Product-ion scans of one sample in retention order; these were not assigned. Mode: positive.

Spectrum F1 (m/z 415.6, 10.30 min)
[
226.9 / 21
250.0 / 100
268.5 / 13
273.1 / 13
284.1 / 21
289.2 / 15
293.7 / 18
299.0 / 17
301.1 / 16
313.8 / 13
316.7 / 37
318.7 / 11
328.8 / 11
350.1 / 14
361.2 / 15
370.1 / 10
371.3 / 26
372.2 / 53
374.5 / 11
379.2 / 35
380.0 / 26
383.2 / 12
385.4 / 12
392.2 / 13
397.1 / 64
398.1 / 57
406.5 / 66
409.0 / 23
]

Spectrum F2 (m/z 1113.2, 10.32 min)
[
440.2 / 10
529.1 / 4
536.9 / 4
555.2 / 7
612.0 / 10
683.2 / 7
709.0 / 9
720.9 / 5
731.2 / 12
754.3 / 7
772.2 / 5
792.0 / 5
804.2 / 7
810.2 / 9
822.1 / 14
840.3 / 22
867.2 / 5
875.3 / 9
893.2 / 43
911.3 / 33
941.3 / 100
946.3 / 6
954.2 / 4
964.3 / 60
982.1 / 44
1068.0 / 5
1077.4 / 6
1095.2 / 24
]

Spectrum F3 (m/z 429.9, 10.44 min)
[
185.0 / 7
199.0 / 9
202.9 / 27
226.9 / 45
227.9 / 8
245.0 / 17
252.9 / 13
297.9 / 100
299.0 / 15
306.9 / 8
318.1 / 8
334.0 / 10
344.5 / 7
360.2 / 12
364.6 / 10
383.3 / 12
384.7 / 8
393.4 / 11
394.2 / 9
407.1 / 10
409.2 / 13
410.9 / 47
411.9 / 19
414.0 / 10
415.0 / 18
420.5 / 23
421.3 / 9
422.2 / 13
]

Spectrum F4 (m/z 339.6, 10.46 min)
[
217.0 / 100
218.0 / 14
277.1 / 2
293.0 / 24
294.2 / 5
311.1 / 99
312.3 / 21
321.1 / 11
322.2 / 7
330.4 / 5
]

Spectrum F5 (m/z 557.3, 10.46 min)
[
231.9 / 14
326.8 / 15
339.0 / 19
361.3 / 14
382.8 / 36
421.3 / 40
426.0 / 23
433.8 / 15
455.2 / 23
462.0 / 25
470.3 / 19
491.0 / 24
491.6 / 100
497.3 / 14
498.4 / 16
499.2 / 22
500.2 / 24
513.0 / 37
520.1 / 20
521.0 / 16
525.1 / 61
526.1 / 28
538.8 / 90
540.0 / 35
545.4 / 20
546.3 / 15
547.9 / 47
548.6 / 15
]

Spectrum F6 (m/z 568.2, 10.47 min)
[
383.1 / 3
436.4 / 2
467.0 / 3
467.7 / 3
482.3 / 100
483.2 / 4
483.9 / 2
484.9 / 2
488.9 / 3
493.2 / 5
493.9 / 6
496.3 / 2
502.7 / 33
511.9 / 3
536.2 / 2
545.6 / 3
549.4 / 6
550.4 / 11
551.5 / 3
558.3 / 5
559.1 / 6
559.9 / 3
]

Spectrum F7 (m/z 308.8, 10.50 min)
[
96.8 / 10
119.8 / 48
120.9 / 2
153.9 / 3
209.1 / 2
219.8 / 3
223.0 / 2
225.0 / 3
226.7 / 4
227.5 / 5
232.1 / 11
235.0 / 7
235.8 / 4
243.0 / 3
248.0 / 100
249.2 / 3
251.0 / 2
264.0 / 81
265.0 / 2
278.3 / 4
285.5 / 18
290.3 / 3
291.2 / 7
292.5 / 3
299.6 / 13
]

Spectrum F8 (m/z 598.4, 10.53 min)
[
170.0 / 8
186.9 / 22
372.1 / 100
532.5 / 4
539.5 / 2
566.4 / 100
579.1 / 3
580.1 / 5
584.3 / 2
586.4 / 3
]

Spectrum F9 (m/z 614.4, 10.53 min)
[
280.4 / 3
357.0 / 10
420.2 / 8
452.3 / 100
453.4 / 12
582.2 / 59
583.3 / 12
596.4 / 3
]

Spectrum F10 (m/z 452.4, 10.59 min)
[
280.2 / 40
281.2 / 3
420.3 / 100
421.2 / 20
434.1 / 5
]

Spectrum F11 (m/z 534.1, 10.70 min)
[
222.0 / 8
250.0 / 54
268.0 / 23
363.1 / 3
376.1 / 4
380.5 / 5
381.2 / 11
386.0 / 17
404.0 / 75
459.4 / 3
488.2 / 3
489.0 / 8
491.1 / 4
497.8 / 2
501.8 / 2
515.9 / 17
517.0 / 100
524.8 / 8
]

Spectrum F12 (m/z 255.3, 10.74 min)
[
87.9 / 51
94.8 / 12
101.9 / 16
124.0 / 13
129.5 / 21
130.2 / 24
141.1 / 10
142.9 / 11
144.2 / 23
171.3 / 9
189.3 / 12
190.8 / 10
198.8 / 13
201.0 / 13
211.1 / 11
212.5 / 19
213.2 / 19
217.3 / 12
218.9 / 19
227.1 / 29
228.1 / 30
231.7 / 11
237.1 / 100
238.0 / 10
241.2 / 28
242.6 / 18
244.6 / 20
246.0 / 31
]

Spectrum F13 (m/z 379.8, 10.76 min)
[
152.9 / 14
185.2 / 8
220.3 / 7
223.0 / 11
231.3 / 13
261.0 / 11
266.2 / 22
280.8 / 11
288.9 / 14
290.1 / 7
296.0 / 8
304.5 / 15
306.3 / 7
308.4 / 8
320.7 / 10
322.2 / 10
331.2 / 8
336.1 / 14
337.2 / 7
347.1 / 100
349.1 / 8
361.2 / 83
362.3 / 48
363.8 / 9
370.4 / 37
371.3 / 7
378.0 / 10
379.4 / 11
]

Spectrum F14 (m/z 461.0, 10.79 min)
[
137.0 / 6
250.1 / 10
299.2 / 10
310.2 / 6
345.3 / 11
348.2 / 12
362.6 / 7
372.9 / 7
381.2 / 12
387.2 / 10
395.4 / 14
396.1 / 7
412.7 / 6
423.2 / 7
424.4 / 10
425.4 / 10
426.3 / 6
429.2 / 6
438.4 / 9
439.8 / 9
442.2 / 16
443.3 / 54
447.2 / 17
449.1 / 6
451.9 / 100
452.8 / 11
454.8 / 33
461.0 / 9
]

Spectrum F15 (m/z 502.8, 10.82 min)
[
251.0 / 29
337.5 / 27
369.0 / 17
371.0 / 40
389.3 / 29
397.3 / 18
404.0 / 74
418.8 / 20
420.8 / 21
431.2 / 19
438.4 / 20
443.4 / 29
444.1 / 17
446.4 / 23
454.2 / 52
456.3 / 23
457.3 / 21
458.4 / 29
466.2 / 19
469.6 / 20
470.4 / 18
471.1 / 25
482.2 / 46
484.1 / 100
485.0 / 92
485.9 / 69
487.1 / 46
493.5 / 81
]

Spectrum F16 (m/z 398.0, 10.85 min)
[
266.1 / 11
267.2 / 15
273.9 / 16
283.3 / 14
284.0 / 19
295.0 / 14
299.1 / 10
300.6 / 30
308.1 / 15
311.4 / 22
313.0 / 11
323.7 / 12
345.4 / 11
348.1 / 17
352.1 / 11
356.6 / 12
361.1 / 32
362.9 / 10
365.1 / 15
366.3 / 19
370.3 / 21
375.1 / 15
378.9 / 46
379.9 / 100
380.7 / 13
388.2 / 49
389.7 / 27
391.4 / 20
]

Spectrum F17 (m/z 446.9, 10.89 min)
[
289.2 / 8
292.4 / 5
299.1 / 11
315.0 / 10
316.4 / 19
317.2 / 46
318.1 / 6
347.4 / 7
355.6 / 7
361.0 / 6
365.2 / 44
366.3 / 13
367.3 / 6
372.8 / 8
389.3 / 13
400.2 / 7
402.2 / 100
403.4 / 24
407.3 / 5
414.5 / 12
415.4 / 15
423.7 / 5
428.1 / 23
429.1 / 13
434.9 / 6
436.9 / 7
437.6 / 12
440.8 / 7
]

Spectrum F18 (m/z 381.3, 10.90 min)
[
235.2 / 9
239.0 / 9
254.5 / 18
257.2 / 9
268.0 / 74
269.4 / 13
280.5 / 9
287.1 / 11
300.2 / 17
303.3 / 11
311.2 / 17
316.4 / 14
317.4 / 8
321.3 / 11
336.2 / 14
337.2 / 20
343.0 / 10
345.1 / 38
345.9 / 17
349.1 / 27
351.6 / 16
362.9 / 100
363.6 / 77
364.6 / 22
365.4 / 22
371.6 / 21
372.2 / 26
378.5 / 10
]

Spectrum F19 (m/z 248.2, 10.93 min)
[
80.7 / 7
104.8 / 100
118.1 / 65
127.8 / 13
145.1 / 13
150.1 / 18
158.1 / 32
165.2 / 27
172.9 / 6
175.1 / 15
176.3 / 15
177.0 / 13
178.2 / 21
185.6 / 41
187.3 / 15
190.1 / 42
199.5 / 67
211.4 / 24
219.8 / 4
230.4 / 73
231.1 / 48
232.8 / 48
234.0 / 28
241.2 / 32
242.3 / 3
248.0 / 19
]

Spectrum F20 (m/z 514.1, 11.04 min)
[
342.1 / 4
369.2 / 8
369.9 / 7
382.9 / 2
436.1 / 93
451.5 / 6
452.6 / 2
453.2 / 6
463.7 / 2
468.0 / 100
482.0 / 23
483.5 / 3
484.6 / 4
495.3 / 3
496.2 / 5
502.9 / 2
]

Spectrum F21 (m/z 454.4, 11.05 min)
[
266.1 / 9
280.2 / 16
281.2 / 15
282.2 / 13
292.2 / 9
324.0 / 2
338.0 / 2
420.0 / 4
421.5 / 9
422.2 / 100
423.1 / 12
436.2 / 14
]

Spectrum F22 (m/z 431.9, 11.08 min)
[
145.1 / 16
201.2 / 12
208.0 / 12
228.5 / 12
230.1 / 15
268.9 / 11
270.6 / 13
299.6 / 57
313.8 / 16
327.5 / 10
348.0 / 32
367.3 / 16
371.1 / 16
376.3 / 23
386.6 / 21
389.0 / 12
393.3 / 22
395.3 / 51
396.1 / 33
399.2 / 14
407.3 / 11
409.8 / 16
413.2 / 100
414.2 / 99
415.5 / 39
416.4 / 31
422.2 / 19
423.2 / 21
]

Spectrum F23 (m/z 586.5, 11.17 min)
[
174.1 / 3
188.0 / 4
189.1 / 3
243.1 / 8
275.1 / 5
277.2 / 5
326.0 / 5
359.3 / 14
360.2 / 13
374.1 / 14
426.9 / 4
427.6 / 3
455.1 / 32
519.2 / 3
542.1 / 4
547.7 / 3
550.0 / 4
553.7 / 8
554.4 / 100
555.4 / 4
564.2 / 3
568.1 / 18
569.3 / 3
]

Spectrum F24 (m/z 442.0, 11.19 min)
[
356.3 / 3
368.3 / 2
384.2 / 6
400.4 / 2
409.4 / 11
410.4 / 9
416.4 / 7
417.2 / 8
424.2 / 4
425.4 / 100
426.2 / 55
426.9 / 12
432.1 / 4
433.3 / 16
]

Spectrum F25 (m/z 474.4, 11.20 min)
[
242.2 / 2
280.1 / 3
305.2 / 3
320.3 / 5
351.9 / 4
358.1 / 100
362.2 / 3
376.3 / 2
397.8 / 6
404.4 / 3
415.4 / 4
416.2 / 4
418.3 / 6
423.9 / 3
425.1 / 2
426.0 / 3
433.8 / 4
435.7 / 5
442.0 / 41
442.7 / 2
450.1 / 3
452.2 / 7
453.4 / 4
456.1 / 12
457.3 / 10
458.1 / 7
458.9 / 5
465.1 / 14
]

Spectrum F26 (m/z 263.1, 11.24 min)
[
118.9 / 9
134.9 / 14
147.1 / 11
158.2 / 12
166.1 / 8
180.0 / 43
181.2 / 15
193.0 / 11
194.2 / 30
194.9 / 11
197.3 / 25
203.1 / 13
205.0 / 11
206.2 / 24
207.0 / 34
217.3 / 20
219.1 / 11
221.0 / 53
227.2 / 18
233.1 / 100
234.6 / 19
238.3 / 8
239.3 / 32
244.6 / 23
245.2 / 48
247.4 / 16
251.2 / 7
256.9 / 20
]

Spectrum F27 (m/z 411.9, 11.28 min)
[
186.2 / 5
210.1 / 9
242.6 / 5
254.1 / 61
278.1 / 3
282.2 / 5
299.4 / 7
304.9 / 4
340.0 / 8
344.5 / 4
351.2 / 5
352.3 / 4
364.9 / 5
367.0 / 18
369.2 / 8
375.3 / 6
377.4 / 4
378.8 / 13
380.2 / 17
383.3 / 4
386.8 / 9
392.9 / 8
393.9 / 24
395.1 / 100
396.0 / 7
397.2 / 6
402.4 / 11
403.0 / 4
]

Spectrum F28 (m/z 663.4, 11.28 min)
[
403.0 / 15
452.4 / 14
457.0 / 27
505.4 / 17
520.3 / 22
543.7 / 22
561.5 / 32
565.3 / 12
577.4 / 12
579.3 / 15
585.8 / 14
588.4 / 11
591.4 / 14
598.2 / 32
603.4 / 48
604.4 / 23
616.8 / 38
622.8 / 24
623.8 / 14
626.2 / 24
627.4 / 13
632.0 / 17
644.5 / 35
645.3 / 100
646.1 / 17
651.3 / 48
653.4 / 27
654.3 / 36
]

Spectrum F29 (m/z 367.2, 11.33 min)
[
185.0 / 19
216.1 / 15
225.9 / 10
228.0 / 22
229.0 / 17
237.0 / 15
251.1 / 10
264.1 / 11
267.1 / 32
269.1 / 15
276.8 / 13
283.0 / 13
293.5 / 14
296.2 / 10
309.7 / 10
310.4 / 16
321.1 / 30
324.8 / 12
332.9 / 13
335.0 / 24
337.3 / 41
341.8 / 10
342.6 / 22
349.2 / 100
351.4 / 47
356.0 / 50
357.6 / 38
358.5 / 41
]

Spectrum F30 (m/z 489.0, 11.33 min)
[
211.0 / 5
348.7 / 5
349.3 / 4
350.4 / 6
354.2 / 4
363.4 / 5
365.6 / 12
380.1 / 4
387.0 / 5
420.1 / 25
421.2 / 12
425.2 / 7
437.6 / 6
438.4 / 7
444.3 / 5
451.3 / 6
452.1 / 21
453.1 / 12
456.1 / 100
457.2 / 50
459.4 / 5
470.0 / 15
470.9 / 21
473.4 / 23
477.0 / 10
479.0 / 12
479.8 / 5
480.8 / 5
]

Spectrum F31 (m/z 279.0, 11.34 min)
[
104.9 / 7
117.1 / 4
122.2 / 2
133.9 / 63
149.0 / 13
182.6 / 3
204.8 / 100
223.0 / 3
236.9 / 2
243.1 / 12
255.6 / 3
261.1 / 44
269.8 / 4
277.2 / 4
]

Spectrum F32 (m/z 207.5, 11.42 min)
[
68.7 / 11
73.9 / 9
78.9 / 8
85.8 / 43
104.8 / 14
111.0 / 8
118.9 / 21
122.8 / 27
132.9 / 8
134.9 / 57
137.0 / 17
142.9 / 9
145.3 / 7
147.2 / 29
148.2 / 23
148.9 / 12
151.0 / 31
151.9 / 13
161.0 / 25
162.0 / 15
177.1 / 10
178.8 / 9
184.7 / 24
189.1 / 100
190.0 / 15
191.9 / 27
198.1 / 34
207.6 / 11
]

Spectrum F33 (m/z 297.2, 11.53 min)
[
92.9 / 3
109.0 / 2
134.9 / 44
141.0 / 2
150.8 / 19
165.9 / 100
168.9 / 65
200.0 / 27
279.3 / 3
288.4 / 3
]

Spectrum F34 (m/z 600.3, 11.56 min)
[
188.0 / 14
373.2 / 45
374.2 / 7
567.3 / 100
568.3 / 31
]

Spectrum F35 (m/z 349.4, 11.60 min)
[
193.0 / 14
207.1 / 18
207.9 / 7
218.0 / 3
233.0 / 24
235.8 / 24
243.0 / 3
251.0 / 22
271.3 / 3
276.6 / 4
279.1 / 54
280.1 / 4
296.1 / 8
303.2 / 3
305.6 / 3
313.0 / 14
317.1 / 12
320.2 / 4
324.0 / 4
326.0 / 26
326.8 / 19
331.1 / 100
332.1 / 17
333.8 / 5
335.2 / 4
339.5 / 7
340.7 / 5
342.7 / 3
]

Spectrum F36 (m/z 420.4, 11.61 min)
[
180.9 / 26
182.0 / 4
207.2 / 4
231.1 / 9
262.0 / 6
263.3 / 4
280.1 / 100
281.2 / 15
289.3 / 8
290.1 / 20
298.2 / 28
299.3 / 4
307.1 / 14
308.1 / 16
309.1 / 4
321.1 / 4
323.4 / 4
335.4 / 3
348.4 / 5
362.4 / 7
372.0 / 3
376.5 / 4
384.2 / 4
385.0 / 5
402.2 / 14
403.1 / 13
410.6 / 5
411.3 / 5
]

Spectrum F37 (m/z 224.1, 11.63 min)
[
74.0 / 9
80.8 / 16
96.9 / 47
97.7 / 7
101.1 / 13
101.8 / 10
104.9 / 7
106.7 / 21
123.8 / 16
128.9 / 10
141.8 / 9
150.1 / 10
154.1 / 25
164.1 / 11
164.8 / 7
167.9 / 75
178.1 / 66
181.3 / 28
182.1 / 16
183.9 / 19
192.0 / 15
196.2 / 10
200.8 / 100
206.2 / 47
212.3 / 16
214.6 / 14
215.5 / 18
220.8 / 15
]

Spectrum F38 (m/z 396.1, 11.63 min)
[
348.9 / 10
364.8 / 7
371.5 / 4
373.8 / 2
378.3 / 8
386.5 / 100
387.4 / 17
]

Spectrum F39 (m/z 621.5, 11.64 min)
[
376.2 / 22
377.4 / 4
395.1 / 2
420.3 / 6
434.2 / 2
452.3 / 100
453.2 / 19
494.4 / 3
504.1 / 4
545.4 / 18
546.4 / 6
563.3 / 7
578.2 / 4
589.3 / 91
590.5 / 30
611.9 / 2
]

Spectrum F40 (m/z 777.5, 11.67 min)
[
371.5 / 14
379.2 / 15
531.4 / 11
536.9 / 9
538.2 / 12
549.6 / 29
550.3 / 48
551.1 / 15
576.9 / 11
613.4 / 9
657.0 / 8
664.8 / 8
673.1 / 9
675.2 / 17
683.5 / 10
695.3 / 10
703.0 / 14
709.3 / 13
713.2 / 9
715.4 / 31
720.0 / 11
733.3 / 11
744.4 / 100
745.5 / 42
758.4 / 14
759.3 / 55
762.1 / 11
767.6 / 14
]

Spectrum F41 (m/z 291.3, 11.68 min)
[
107.0 / 3
122.8 / 3
132.9 / 4
134.9 / 4
146.9 / 4
149.0 / 4
151.0 / 5
160.9 / 3
163.0 / 13
171.1 / 3
175.0 / 9
177.1 / 3
187.0 / 4
205.1 / 3
213.2 / 2
221.0 / 6
227.0 / 10
237.2 / 6
242.9 / 2
244.9 / 7
247.3 / 2
254.6 / 3
255.3 / 14
262.7 / 4
273.1 / 100
277.3 / 2
282.2 / 4
]

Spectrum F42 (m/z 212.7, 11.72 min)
[
94.8 / 26
96.8 / 18
107.2 / 10
128.1 / 67
129.0 / 18
142.1 / 11
149.0 / 27
153.0 / 17
155.0 / 12
156.0 / 17
157.0 / 74
158.1 / 23
163.2 / 27
166.0 / 51
167.3 / 11
171.2 / 100
177.2 / 10
178.1 / 50
180.2 / 11
185.2 / 66
194.3 / 40
195.1 / 54
197.1 / 14
198.1 / 14
200.7 / 23
202.7 / 31
204.1 / 11
208.9 / 26
]

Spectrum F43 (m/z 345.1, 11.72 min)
[
172.9 / 9
179.1 / 6
186.2 / 4
193.1 / 5
211.9 / 12
221.2 / 4
239.0 / 4
244.8 / 9
247.3 / 5
252.3 / 5
257.5 / 7
259.4 / 22
263.2 / 9
271.2 / 6
274.2 / 7
278.8 / 6
286.4 / 8
290.8 / 7
292.0 / 7
310.1 / 22
313.1 / 23
317.2 / 5
318.1 / 5
327.1 / 100
329.1 / 8
329.8 / 5
335.7 / 8
338.6 / 7
]

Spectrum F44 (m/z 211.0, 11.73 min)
[
69.9 / 4
80.7 / 9
84.9 / 3
94.9 / 9
96.8 / 12
108.8 / 10
126.7 / 5
136.3 / 6
141.1 / 15
143.0 / 5
146.9 / 5
149.0 / 4
153.0 / 5
155.1 / 14
157.0 / 17
162.9 / 4
165.1 / 29
166.0 / 5
166.9 / 8
169.1 / 46
175.2 / 5
183.1 / 59
184.6 / 17
192.9 / 100
196.0 / 4
199.0 / 5
206.3 / 10
210.9 / 14
]

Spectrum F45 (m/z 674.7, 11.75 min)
[
230.7 / 10
265.1 / 16
276.1 / 21
330.8 / 18
348.4 / 26
349.2 / 100
365.2 / 20
366.4 / 33
371.0 / 13
472.9 / 10
481.8 / 17
484.2 / 10
501.4 / 10
524.0 / 10
542.8 / 14
550.5 / 14
558.8 / 12
612.1 / 12
614.4 / 12
622.2 / 11
638.3 / 24
639.1 / 19
641.8 / 37
648.4 / 16
650.1 / 24
656.0 / 64
656.9 / 34
665.7 / 12
]

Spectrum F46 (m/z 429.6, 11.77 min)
[
164.8 / 10
207.1 / 5
222.7 / 4
239.2 / 7
246.1 / 4
270.5 / 7
284.0 / 5
295.4 / 4
298.0 / 5
311.7 / 5
348.6 / 6
351.6 / 5
358.2 / 7
361.7 / 5
371.1 / 100
372.2 / 19
372.9 / 5
385.6 / 8
386.3 / 6
393.0 / 17
397.1 / 7
411.4 / 25
412.1 / 9
413.1 / 7
414.2 / 18
420.4 / 6
421.2 / 5
423.1 / 17
]

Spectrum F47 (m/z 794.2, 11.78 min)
[
365.3 / 2
622.1 / 31
677.7 / 2
678.3 / 14
761.5 / 10
762.2 / 100
776.3 / 3
]

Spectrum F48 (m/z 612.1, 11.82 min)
[
254.0 / 20
276.3 / 15
354.9 / 19
380.9 / 15
387.3 / 40
400.2 / 13
410.2 / 16
416.3 / 18
433.0 / 17
434.5 / 16
494.3 / 17
497.2 / 15
497.9 / 12
506.2 / 22
510.1 / 29
554.5 / 14
558.4 / 14
561.3 / 24
564.9 / 32
565.5 / 13
572.4 / 16
580.1 / 49
582.0 / 34
593.4 / 100
594.3 / 36
595.2 / 49
598.0 / 16
603.6 / 25
]

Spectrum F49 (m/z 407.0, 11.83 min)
[
198.0 / 27
227.4 / 28
232.1 / 22
252.7 / 37
277.5 / 32
280.6 / 21
295.8 / 23
306.2 / 19
343.2 / 13
346.5 / 24
348.1 / 13
362.9 / 38
371.1 / 100
372.9 / 14
374.1 / 35
375.2 / 37
376.4 / 25
377.0 / 17
379.4 / 38
380.8 / 38
381.8 / 69
386.1 / 17
388.4 / 51
389.2 / 24
390.3 / 23
390.9 / 13
398.2 / 38
399.0 / 26
]

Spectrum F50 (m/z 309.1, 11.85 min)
[
153.0 / 2
157.0 / 2
159.0 / 3
174.9 / 3
177.2 / 2
179.0 / 2
189.2 / 4
194.9 / 3
213.3 / 2
223.8 / 2
225.5 / 3
227.1 / 2
233.1 / 6
235.1 / 2
239.0 / 3
242.5 / 5
243.4 / 3
249.5 / 4
255.3 / 12
273.1 / 45
283.0 / 3
287.3 / 6
291.1 / 100
292.4 / 7
293.7 / 7
299.4 / 3
300.8 / 6
306.3 / 2
]

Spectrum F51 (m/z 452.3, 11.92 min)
[
280.1 / 41
281.2 / 3
420.3 / 100
421.4 / 15
]

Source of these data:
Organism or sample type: Hyalidium penicilliforme
MS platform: LTQ Advantage Max spectrometer
Sample: method: LTQ Advantage Max
Project: Cyanobacteria, Hyalidium penicilliforme
